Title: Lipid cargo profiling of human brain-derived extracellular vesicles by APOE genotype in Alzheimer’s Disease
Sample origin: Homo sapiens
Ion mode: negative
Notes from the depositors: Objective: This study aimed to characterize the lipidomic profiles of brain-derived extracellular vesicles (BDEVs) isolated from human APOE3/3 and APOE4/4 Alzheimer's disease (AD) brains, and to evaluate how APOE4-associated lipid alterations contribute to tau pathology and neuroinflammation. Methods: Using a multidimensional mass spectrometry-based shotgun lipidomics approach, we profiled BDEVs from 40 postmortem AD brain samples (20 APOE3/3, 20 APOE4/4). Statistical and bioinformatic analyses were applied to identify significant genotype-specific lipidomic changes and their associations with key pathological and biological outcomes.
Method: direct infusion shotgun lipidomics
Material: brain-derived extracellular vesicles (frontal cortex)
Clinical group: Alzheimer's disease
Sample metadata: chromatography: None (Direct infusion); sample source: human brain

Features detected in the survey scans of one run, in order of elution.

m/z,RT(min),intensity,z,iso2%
709.442,2.50,7.0e4,-,-
904.950,2.50,6.8e4,-,-
862.525,2.52,6.5e4,-,-
871.572,2.55,8.6e4,-,-
852.508,2.56,8.7e4,-,-
669.580,2.56,8.4e4,-,-
869.557,2.56,8.1e4,-,-
631.509,2.57,6.9e4,-,-
567.437,2.58,8.6e4,-,-
804.556,2.58,8.0e4,-,-
737.511,2.58,8.0e4,-,-
780.592,2.59,8.3e4,-,-
902.937,2.59,7.8e4,-,-
794.509,2.59,7.1e4,-,-
768.958,2.60,8.5e4,-,-
761.554,2.60,8.0e4,-,-
872.569,2.60,8.0e4,-,-
874.583,2.60,6.8e4,-,-
872.539,2.61,8.5e4,-,-
674.269,2.61,7.0e4,-,-
760.542,2.62,8.5e4,-,-
660.555,2.62,7.7e4,-,-
647.467,2.62,7.6e4,-,-
908.927,2.63,8.6e4,-,-
742.498,2.63,8.5e4,-,-
935.670,2.63,7.8e4,-,-
885.596,2.64,7.6e4,-,-
856.539,2.65,7.9e4,-,-
753.565,2.66,7.9e4,-,-
875.613,2.67,8.6e4,-,-
824.503,2.70,7.8e4,-,-
591.404,2.70,7.5e4,-,-
902.937,2.71,8.3e4,-,-
920.927,2.71,7.9e4,-,-
858.625,2.72,7.3e4,-,-
780.592,2.72,7.2e4,-,-
852.507,2.72,7.0e4,-,-
659.539,2.73,7.8e4,-,-
667.946,2.73,7.3e4,-,-
886.509,2.75,7.4e4,-,-
754.943,2.76,8.5e4,-,-
934.944,2.76,8.4e4,-,-
935.671,2.76,8.1e4,-,-
624.954,2.76,8.0e4,-,-
804.994,2.76,7.5e4,-,-
895.554,2.76,8.6e4,-,-
757.523,2.81,8.1e4,-,-
580.965,2.81,8.0e4,-,-
794.509,2.81,7.3e4,-,-
871.572,2.82,8.7e4,-,-
780.590,2.84,8.6e4,-,-
753.565,2.84,7.9e4,-,-
640.348,2.84,7.5e4,-,-
584.300,2.85,8.1e4,-,-
902.937,2.85,8.0e4,-,-
937.943,2.85,7.7e4,-,-
761.494,2.86,8.4e4,-,-
901.546,2.86,8.3e4,-,-
861.663,2.86,7.7e4,-,-
763.570,2.86,7.5e4,-,-
915.590,2.88,8.1e4,-,-
790.504,2.90,8.4e4,-,-
895.555,2.90,8.3e4,-,-
753.565,2.92,8.1e4,-,-
630.552,2.92,7.7e4,-,-
823.568,2.94,7.6e4,-,-
936.844,2.96,7.9e4,-,-
880.610,2.98,8.6e4,-,-
656.558,3.00,8.4e4,-,-
804.956,3.01,8.8e4,-,-
759.494,3.02,8.7e4,-,-
824.938,3.02,7.8e4,-,-
671.596,3.02,7.5e4,-,-
930.637,3.04,8.7e4,-,-
934.945,3.10,8.5e4,-,-
890.934,3.11,8.2e4,-,-
643.555,3.13,8.5e4,-,-
870.624,3.13,7.9e4,-,-
959.928,3.15,8.6e4,-,-
843.539,3.16,7.4e4,-,-
699.479,3.18,8.2e4,-,-
720.941,3.18,7.5e4,-,-
589.499,3.19,8.2e4,-,-
649.401,3.19,8.0e4,-,-
904.950,3.19,6.3e4,-,-
823.568,3.20,7.5e4,-,-
843.519,3.21,8.2e4,-,-
856.539,3.21,6.9e4,-,-
854.936,3.23,8.2e4,-,-
874.933,3.23,7.7e4,-,-
754.943,3.24,8.6e4,-,-
680.958,3.24,8.4e4,-,-
872.539,3.24,7.9e4,-,-
885.506,3.27,7.8e4,-,-
861.663,3.28,8.5e4,-,-
581.435,3.29,8.1e4,-,-
603.477,3.30,7.2e4,-,-
754.577,3.32,8.5e4,-,-
872.640,3.32,7.6e4,-,-
750.938,3.33,8.5e4,-,-
790.941,3.36,8.6e4,-,-
942.426,3.37,7.9e4,-,-
603.477,3.42,8.0e4,-,-
851.661,3.42,7.5e4,-,-
873.680,3.50,7.7e4,-,-
828.574,3.54,8.2e4,-,-
872.569,3.56,8.2e4,-,-
992.422,3.56,8.0e4,-,-
984.828,3.56,7.2e4,-,-
684.946,3.58,8.6e4,-,-
777.529,3.59,8.4e4,-,-
974.922,3.59,7.6e4,-,-
804.956,3.61,8.6e4,-,-
862.610,3.61,7.6e4,-,-
900.929,3.61,7.4e4,-,-
871.572,3.64,8.2e4,-,-
850.523,3.65,8.6e4,-,-
654.948,3.65,8.2e4,-,-
671.596,3.69,8.3e4,-,-
674.269,3.69,7.6e4,-,-
904.950,3.70,7.1e4,-,-
874.583,3.71,8.3e4,-,-
829.518,3.72,8.7e4,-,-
850.648,3.72,8.6e4,-,-
901.546,3.73,8.4e4,-,-
872.540,3.73,8.4e4,-,-
895.554,3.80,8.3e4,-,-
823.568,3.80,8.2e4,-,-
915.590,3.80,7.9e4,-,-
869.556,3.81,8.7e4,-,-
768.958,3.86,8.7e4,-,-
875.614,3.87,8.8e4,-,-
804.956,3.87,8.4e4,-,-
901.546,3.87,8.4e4,-,-
836.622,3.87,7.9e4,-,-
804.570,3.88,8.1e4,-,-
841.933,3.88,6.9e4,-,-
710.974,3.89,8.6e4,-,-
864.613,3.90,8.4e4,-,-
876.652,3.93,7.6e4,-,-
695.466,3.95,8.7e4,-,-
886.511,3.96,6.9e4,-,-
